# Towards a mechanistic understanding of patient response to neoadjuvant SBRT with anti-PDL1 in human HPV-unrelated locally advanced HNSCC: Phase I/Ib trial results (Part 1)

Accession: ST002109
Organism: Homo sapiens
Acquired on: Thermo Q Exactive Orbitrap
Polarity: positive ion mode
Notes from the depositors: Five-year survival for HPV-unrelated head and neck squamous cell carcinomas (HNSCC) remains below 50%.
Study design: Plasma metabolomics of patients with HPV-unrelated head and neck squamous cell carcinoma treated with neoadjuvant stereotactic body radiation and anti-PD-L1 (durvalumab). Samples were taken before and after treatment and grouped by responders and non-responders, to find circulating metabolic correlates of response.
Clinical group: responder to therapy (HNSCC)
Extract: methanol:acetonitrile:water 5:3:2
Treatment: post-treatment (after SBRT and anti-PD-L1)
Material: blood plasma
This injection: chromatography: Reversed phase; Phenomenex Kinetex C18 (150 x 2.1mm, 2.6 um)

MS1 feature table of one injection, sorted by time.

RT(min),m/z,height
2.72,783.067,1.0e4
2.72,189.087,9.0e3
2.72,176.101,8.7e3
2.73,554.176,4.6e4
2.73,146.117,4.2e4
2.73,121.975,1.0e4
2.73,355.282,1.0e4
2.74,110.035,1.2e4
2.74,200.201,1.0e4
2.74,538.149,1.0e4
2.74,189.077,9.8e3
2.74,109.102,8.1e3
2.74,135.055,7.8e3
2.74,83.041,1.7e4
2.74,835.603,1.5e4
2.74,629.195,1.4e4
2.74,794.565,1.3e4
2.74,281.247,1.2e4
2.74,227.154,1.2e4
2.74,736.575,1.1e4
2.74,169.145,1.0e4
2.74,829.553,9.8e3
2.74,215.128,9.6e3
2.74,729.589,8.9e3
2.74,206.067,7.6e3
2.74,139.123,7.3e3
2.75,804.550,8.0e4
2.75,480.308,1.4e4
2.75,179.056,1.2e4
2.75,350.326,1.2e4
2.75,127.106,9.0e3
2.75,127.062,7.0e3
2.75,267.268,6.6e3
2.76,268.263,1.3e4
2.77,113.060,4.5e4
2.77,114.079,1.3e4
2.77,99.019,1.1e4
2.77,129.102,9.6e3
2.77,164.069,9.3e3
2.78,196.119,1.4e4
2.78,162.077,1.2e4
2.78,142.050,1.1e4
2.78,192.101,1.1e4
2.78,115.039,1.1e4
2.78,207.033,1.1e4
2.78,374.099,1.0e4
2.78,145.986,9.9e3
2.78,356.070,9.8e3
2.78,166.086,9.5e3
2.78,595.136,9.2e3
2.78,135.075,8.6e3
2.78,315.093,6.9e3
2.80,269.226,4.5e4
2.80,297.242,1.0e4
2.80,83.040,2.0e4
2.80,794.565,1.4e4
2.80,247.096,1.2e4
2.80,91.051,6.6e3
2.81,113.060,4.0e4
2.81,140.036,7.3e3
2.81,108.064,7.3e3
2.81,124.076,6.7e3
2.82,136.076,9.0e3
2.82,99.044,7.3e3
2.82,112.087,1.1e5
2.83,127.106,9.9e3
2.84,90.092,1.0e4
2.84,72.058,8.9e3
2.85,146.118,4.6e4
2.85,83.041,2.1e4
2.85,83.486,2.0e4
2.85,168.065,1.0e4
2.85,170.096,7.7e3
2.86,121.064,2.2e5
2.86,112.063,9.7e4
2.86,192.088,1.5e4
2.86,356.070,1.3e4
2.86,125.059,1.3e4
2.86,216.088,1.3e4
2.86,203.093,1.2e4
2.86,595.135,1.1e4
2.86,374.098,9.7e3
2.86,109.102,9.0e3
2.86,115.070,7.7e3
2.87,122.925,1.6e4
2.87,354.336,1.5e4
2.87,150.128,1.4e4
2.87,112.896,1.3e4
2.87,838.509,9.5e3
2.87,180.113,1.1e4
2.87,110.080,9.2e3
2.87,224.068,9.1e3
2.87,201.101,9.0e3
2.89,100.113,1.4e4
2.89,130.533,1.0e4
2.89,215.128,1.0e4
2.89,123.043,8.7e3
2.89,89.507,7.7e3
2.89,83.487,1.9e4
2.89,85.061,1.5e4
2.89,391.284,1.3e4
2.89,178.097,1.3e4
2.89,181.085,9.6e3
2.90,771.571,1.0e4
2.90,297.290,2.2e4
2.90,795.571,8.1e3
2.91,97.053,1.8e4
2.91,86.072,1.5e4
2.91,160.080,1.4e4
2.91,102.068,1.1e4
2.91,269.107,1.1e4
2.91,146.081,1.0e4
2.91,94.041,1.0e4
2.91,236.114,9.5e3
2.91,175.061,9.1e3
2.91,768.588,9.0e3
2.92,87.045,1.3e4
2.92,794.604,1.2e4
2.92,776.606,1.1e4
2.92,133.076,9.6e3
2.92,206.067,8.9e3
2.92,265.252,2.9e4
2.92,83.081,2.4e4
2.92,223.988,1.5e4
2.92,796.524,1.3e4
2.92,86.037,1.1e4
2.92,800.615,1.1e4
2.92,226.216,1.1e4
2.92,629.194,9.5e3
2.92,811.667,8.9e3
2.93,169.145,1.2e4
2.93,178.072,9.6e3
2.94,469.389,1.7e4
2.95,123.056,1.7e5
2.95,113.060,4.0e4
2.95,100.087,1.1e4
2.95,72.058,1.0e4
2.95,167.081,1.0e4
2.95,178.081,9.3e3
2.96,115.051,1.7e5
2.96,119.082,1.8e4
2.96,130.098,1.4e4
2.96,127.062,1.2e4
2.96,143.045,1.1e4
2.96,117.022,1.0e4
2.96,135.055,9.9e3
2.96,229.119,9.8e3
2.96,116.046,1.7e4
2.96,99.019,1.6e4
2.96,164.093,1.0e4
2.96,176.101,9.9e3
2.97,124.059,1.5e4
2.97,155.056,1.3e4
2.97,156.065,1.2e4
2.97,112.059,1.2e4
2.97,180.113,1.1e4
2.97,299.079,8.9e3
2.98,83.487,1.4e4
2.99,113.060,4.6e4
2.99,247.096,1.3e4
2.99,125.035,1.1e4
2.99,224.067,9.8e3
3.00,354.336,3.2e4
3.00,127.074,1.4e4
3.00,298.082,1.4e4
3.00,170.096,1.1e4
3.00,151.070,1.1e4
3.00,170.081,1.0e4
3.00,226.180,2.2e5
3.00,228.196,1.6e5
3.00,408.308,1.2e5
3.00,209.154,9.4e4
3.00,369.351,8.0e4
3.00,244.191,6.9e4
3.00,431.384,6.4e4
3.00,173.132,5.4e4
3.00,191.143,4.0e4
3.00,208.169,3.9e4
3.00,198.185,3.8e4
3.00,798.539,2.1e4
3.00,538.164,2.0e4
3.00,830.565,2.0e4
3.00,520.340,1.6e4
3.00,268.263,1.6e4
3.00,813.682,1.5e4
3.00,241.074,1.4e4
3.00,150.128,1.3e4
3.00,796.524,1.3e4
3.00,800.615,1.2e4
3.00,771.569,1.1e4
3.00,797.584,1.1e4
3.01,131.534,1.3e4
3.02,169.108,1.9e4
3.02,107.048,1.0e4
3.02,150.077,1.4e4
3.02,155.118,1.3e4
3.03,129.102,1.5e4
3.03,168.065,1.4e4
3.03,150.086,1.1e4
3.03,157.097,1.1e4
3.04,129.055,1.2e4
3.04,161.078,2.2e4
3.04,197.067,1.5e4
3.04,230.104,1.3e4
3.04,391.284,1.0e4
3.04,217.096,9.6e3
3.05,73.077,1.6e4
3.05,100.113,1.4e4
3.05,112.087,2.4e5
3.05,115.051,1.9e5
3.05,536.165,7.6e4
3.05,119.082,2.1e4
3.05,180.124,1.8e4
3.05,86.084,1.6e4
3.05,103.087,1.6e4
3.05,142.134,1.5e4
3.05,202.072,1.4e4
3.05,132.066,1.3e4
3.05,127.123,1.3e4
3.05,227.154,1.3e4
3.05,100.087,1.3e4
3.05,117.022,1.2e4
3.05,91.051,1.1e4
3.05,121.975,1.1e4
3.06,244.191,9.0e4
3.06,804.550,6.6e4
3.06,113.060,4.0e4
3.06,169.145,1.9e4
3.06,119.046,1.1e4
3.06,281.247,1.1e4
3.07,228.196,1.9e5
3.07,226.180,9.2e4
3.07,146.117,7.6e4
3.07,785.587,5.2e4
3.07,209.153,4.7e4
3.07,430.380,4.3e4
3.07,557.094,3.4e4
3.07,431.384,3.2e4
3.07,198.185,2.7e4
3.07,173.132,1.9e4
3.07,254.248,1.8e4
3.07,615.459,1.6e4
3.07,828.549,1.5e4
3.07,181.145,1.3e4
3.07,281.165,1.3e4
3.07,239.118,3.2e4
3.08,164.118,1.5e4
3.08,213.098,1.3e4
3.08,137.107,1.2e4
3.09,86.037,2.0e4
3.09,108.064,1.2e4
3.09,123.079,7.2e4
3.09,113.060,4.7e4
3.09,156.065,1.3e4
3.09,110.080,1.1e4
3.09,99.044,1.1e4
3.10,123.056,2.4e5
3.10,97.053,2.4e4
3.10,322.077,2.0e4
3.10,139.123,1.6e4
3.10,109.102,1.3e4
3.10,142.050,1.3e4
3.10,121.040,1.2e4
3.10,269.211,1.1e4
3.10,167.930,1.0e4
3.10,82.638,3.5e4
3.10,84.068,2.5e4
3.10,201.101,1.8e4
3.10,230.103,1.7e4
3.10,170.081,1.7e4
3.10,189.101,1.6e4
3.10,102.068,1.6e4
3.10,391.284,1.4e4
3.10,114.079,1.3e4
3.10,97.060,1.2e4
3.11,334.310,1.1e5
3.12,131.053,1.7e4
3.12,224.012,1.5e4
3.12,196.119,1.6e4
3.12,297.242,1.4e4
3.12,71.025,1.3e4
3.12,198.077,1.1e4
3.12,239.104,1.0e4
3.13,628.194,4.2e4
3.14,595.156,2.2e4
3.14,239.133,1.9e4
3.14,178.072,1.9e4
3.14,156.065,1.8e4
3.14,299.258,1.8e4
3.14,139.158,1.7e4
3.14,123.069,1.4e4
3.14,148.051,1.1e4
3.14,121.975,9.7e3
3.14,113.082,1.3e4
3.14,228.232,1.2e4
3.15,366.373,2.5e4
3.15,241.074,1.7e4
3.15,271.227,1.7e4
3.15,224.067,1.3e4
3.15,109.102,1.1e4
3.17,150.128,1.5e4
3.17,177.109,1.3e4
3.17,194.112,1.3e4
3.17,120.056,3.0e5
3.17,238.130,1.7e5
3.17,298.082,1.9e4
3.17,160.087,1.8e4
3.17,97.053,1.7e4
3.18,112.896,1.6e4
3.18,135.055,1.6e4
3.18,85.053,1.3e4
3.18,108.064,1.3e4
3.19,105.043,3.0e5
3.19,146.117,8.6e4
3.19,75.101,2.8e4
3.19,108.081,2.4e4
3.19,96.922,2.1e4
3.19,154.134,1.8e4
3.19,83.081,3.9e4
3.19,131.534,1.6e4
3.19,142.050,1.4e4
3.20,113.060,4.3e4
3.20,139.123,1.6e4
3.20,72.058,1.5e4
3.20,99.069,1.2e4
3.20,113.108,1.0e5
3.20,155.129,6.8e4
3.20,82.946,4.5e4
3.20,194.140,3.1e4
3.20,114.103,3.0e4
3.20,229.120,2.5e4
3.20,119.082,2.4e4
3.20,122.035,2.3e4
3.20,130.098,2.1e4
3.20,142.134,1.9e4
3.20,86.084,1.9e4
3.20,100.087,1.9e4
3.20,191.129,1.8e4
3.20,206.140,1.8e4
3.20,201.101,1.6e4
3.20,75.032,1.2e4
3.22,82.639,4.3e4
3.22,83.486,4.2e4
3.22,76.059,2.1e4
3.22,89.507,2.0e4
3.22,91.051,1.8e4
3.22,102.068,1.8e4
3.22,74.024,1.8e4
3.22,181.145,1.8e4
3.22,127.123,1.7e4
3.22,243.099,1.7e4
3.22,735.571,1.7e4
3.22,115.051,2.8e5
3.22,97.053,2.3e4
3.22,805.553,2.3e4
3.22,117.022,2.1e4
3.22,85.062,1.5e4
3.23,786.600,1.7e5
3.23,430.380,1.1e5
3.23,429.372,4.0e4
3.23,810.594,2.3e4
3.23,173.078,2.1e4
3.23,123.069,2.1e4
3.23,239.104,2.0e4
3.23,155.056,1.7e4
3.23,522.355,1.6e4
3.23,80.949,1.1e5
3.23,445.367,2.5e4
3.23,122.097,2.2e4
3.23,170.081,1.2e4
3.24,178.081,2.0e4
3.24,109.102,1.8e4
3.25,84.058,2.5e5
3.25,112.051,1.5e5
3.25,141.079,1.2e5
3.25,268.104,1.0e5
3.25,113.060,4.7e4
3.25,142.086,4.3e4
3.25,97.053,3.5e4
3.25,269.211,2.7e4
3.25,86.037,2.6e4
3.25,99.069,2.4e4
3.25,228.232,2.1e4
3.25,166.080,2.1e4
3.25,158.081,1.9e4
3.25,90.092,1.8e4
3.25,374.098,1.7e4
3.25,595.135,1.7e4
3.25,71.025,1.6e4
3.26,107.061,2.1e5
3.26,125.090,2.0e5
3.26,96.069,1.8e5
3.26,147.079,3.8e4
3.26,83.041,3.3e4
3.26,208.957,2.1e4
3.26,299.258,1.9e4
3.26,151.050,1.5e4
3.27,165.983,4.4e4
3.27,199.988,3.0e4
3.27,248.059,1.4e4
